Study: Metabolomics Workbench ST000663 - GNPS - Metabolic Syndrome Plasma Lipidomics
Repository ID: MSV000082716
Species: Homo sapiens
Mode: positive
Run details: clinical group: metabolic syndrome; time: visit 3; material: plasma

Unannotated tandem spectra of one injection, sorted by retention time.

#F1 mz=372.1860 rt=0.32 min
103.0331 47
103.0696 9
133.0792 11
147.0553 14
163.0892 9
191.0807 10
207.1104 7
235.1024 20
279.1269 44
309.1333 57
354.9878 34
355.0863 57
355.1394 100
355.2044 6

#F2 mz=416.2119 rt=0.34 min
103.0402 30
199.9663 28
201.9646 27
302.0171 22
307.9754 25
307.9984 15
309.9774 15
346.0116 25
353.1820 41
356.1096 14
377.9830 16
381.9876 49
399.1895 63
416.2115 100

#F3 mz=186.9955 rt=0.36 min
80.9488 7
97.9726 1
104.9930 100
112.8957 40
186.9954 23

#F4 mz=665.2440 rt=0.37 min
112.8954 61
114.8936 31
136.9400 30
254.8579 27
260.9290 38
262.9250 39
268.8313 38
270.8286 44
276.9010 47
278.8978 49
292.8735 45
294.8772 31
484.7202 29
500.8654 100

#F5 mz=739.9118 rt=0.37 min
112.8967 52
114.8936 36
136.9385 30
218.9406 19
268.8289 20
270.8315 24
276.9007 20
292.8750 100
293.8776 23
294.8747 61
300.9429 27
308.8525 20
316.9192 37
679.7531 23

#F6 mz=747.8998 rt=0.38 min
112.8959 43
136.9398 28
218.9407 28
234.9134 29
268.8323 28
270.8280 38
292.8752 100
294.8732 73
308.8551 26
310.8480 26
316.9208 50
508.7640 28
591.7686 24
649.7243 35

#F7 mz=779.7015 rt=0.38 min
112.8965 47
114.8947 40
136.9406 40
278.8953 44
292.8732 100
294.8770 71
316.9195 47
390.8448 33
525.7380 26
532.8081 26
538.8847 35
582.7040 23
681.6705 24
779.6971 23

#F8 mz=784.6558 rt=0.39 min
112.8947 23
268.8317 48
292.8752 100
294.8743 25
308.8453 20
316.9162 29
448.8159 24
490.8221 20
506.7627 55
522.7383 38
530.8128 32
546.7841 24
604.7553 41
686.7482 67

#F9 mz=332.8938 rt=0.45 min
136.9402 100
137.1502 1
234.9163 72
332.8946 15

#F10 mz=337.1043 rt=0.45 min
94.9291 3
112.8974 7
136.9385 7
136.9795 2
138.9379 13
140.9352 4
176.8768 4
178.8701 2
194.9113 4
236.9151 10
238.9144 12
254.8506 5
292.8877 2
337.1059 100

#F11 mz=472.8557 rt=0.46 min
112.8956 75
136.9404 19
136.9483 5
157.0888 10
218.9368 18
276.8944 10
292.8780 100
293.2435 14
337.2303 7
401.3142 4
419.3151 13
437.3309 73
455.3157 9

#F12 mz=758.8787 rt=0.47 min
136.9407 13
184.0736 18
218.9426 13
292.8828 16
300.9532 47
316.9193 93
414.8936 14
480.9246 42
496.9116 15
562.7549 16
562.9407 11
578.9010 22
660.9064 17
758.8796 100

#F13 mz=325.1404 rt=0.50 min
112.8945 4
114.8913 3
136.9382 10
144.9224 6
160.9013 39
209.0546 5
226.9891 3
243.0178 22
243.0383 3
243.0603 3
243.0791 5
264.9826 5
307.1404 11
325.1447 100

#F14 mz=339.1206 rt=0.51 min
98.9773 9
158.9966 25
178.8700 4
219.0144 6
219.0276 4
252.9158 3
256.9586 4
257.0919 4
257.1480 4
278.9558 100
279.0459 6
294.9090 4
294.9829 4
339.1232 42

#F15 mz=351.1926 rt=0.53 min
104.9912 4
186.9960 5
221.1108 3
252.9196 4
253.1201 2
263.0269 3
269.0010 11
269.0406 2
269.1583 3
269.1714 2
291.0904 8
314.9672 2
333.2036 2
351.1913 100

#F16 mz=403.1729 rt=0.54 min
112.8979 41
119.0482 96
138.9373 39
162.8965 34
223.0242 32
238.9380 56
267.1218 41
283.1130 39
305.0992 33
320.9409 100
321.0879 48
321.1384 45
322.9937 45
342.9789 33

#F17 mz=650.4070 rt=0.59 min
119.0858 20
135.0799 7
178.1192 4
219.1735 100
236.1632 6
281.1367 4
415.2128 57
432.2346 26
437.1941 8
453.1619 14
454.1686 45
454.2057 4
456.1707 6
650.4018 75

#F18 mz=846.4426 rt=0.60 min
119.0860 13
135.0806 5
281.1384 10
295.1173 3
397.2000 3
413.8845 1
415.2101 100
432.2367 42
846.4384 14

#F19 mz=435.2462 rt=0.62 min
108.0891 4
119.0852 28
120.0894 31
121.0923 7
122.0947 3
135.0804 12
136.0831 12
137.0863 5
228.9995 4
283.1444 5
284.1471 3
417.2161 7
418.2183 100
435.2466 23

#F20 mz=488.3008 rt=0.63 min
74.0979 16
119.0862 3
415.2055 9
427.9350 14
428.0045 4
428.1540 3
471.1569 4
488.3005 100

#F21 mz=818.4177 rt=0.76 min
119.0860 11
135.0812 3
281.1386 6
295.1185 2
331.1300 10
385.9508 1
387.1914 82
397.2053 2
404.2199 15
415.2106 100
432.2375 36
454.1719 2
801.3992 4
818.4221 31

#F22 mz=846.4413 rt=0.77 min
119.0862 11
135.0808 3
281.1386 7
295.1177 2
397.2008 2
415.2108 100
432.2376 33
846.4390 11

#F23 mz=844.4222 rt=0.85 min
119.0857 13
133.0653 4
135.0804 3
263.1264 7
279.1216 24
281.1400 7
395.1847 4
413.1951 69
415.2105 100
430.2223 24
432.2371 32
453.1633 5
454.1741 6
844.4280 23

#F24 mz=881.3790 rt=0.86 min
453.1657 27
467.1821 100
821.1559 1
881.3836 15

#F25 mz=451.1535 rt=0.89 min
119.0834 1
165.0287 1
175.0135 5
313.1189 1
321.0263 1
331.1292 12
339.0398 3
377.0918 4
387.1936 6
391.1777 1
395.0993 11
433.1570 6
434.1868 5
451.1554 100

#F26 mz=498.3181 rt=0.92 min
100.1108 5
102.1284 58
119.0891 5
251.1292 5
319.2594 5
364.1347 6
437.9450 9
438.1891 20
463.3484 10
480.0140 6
481.1583 7
481.3344 9
481.3550 11
498.3217 100

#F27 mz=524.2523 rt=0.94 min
175.0141 3
231.0825 1
275.0668 2
321.0311 1
331.1291 16
339.0403 3
377.0920 7
387.1932 10
395.1000 26
433.1540 10
450.1457 1
451.1626 100
507.2244 6
524.2520 7

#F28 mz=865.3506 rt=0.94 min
415.2122 5
416.2091 7
433.1675 9
433.2541 3
434.1783 14
437.1935 8
451.1503 37
451.2013 17
453.1674 100
468.2924 5
481.2028 7
495.2180 4
699.1013 3
865.3474 12

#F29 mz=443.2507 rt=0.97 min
59.0639 100
59.0759 23
119.0835 46
133.0625 14
135.0857 28
147.1146 47
190.8882 50
264.1232 39
278.9689 50
338.9996 11
357.0038 34
398.1985 95

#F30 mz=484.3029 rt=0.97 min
88.1133 71
100.1119 6
305.2448 5
367.3315 7
389.3408 18
403.3558 29
413.3409 29
431.3221 3
431.3532 40
449.3624 28
467.2337 3
467.3618 16
467.3803 9
484.3068 100
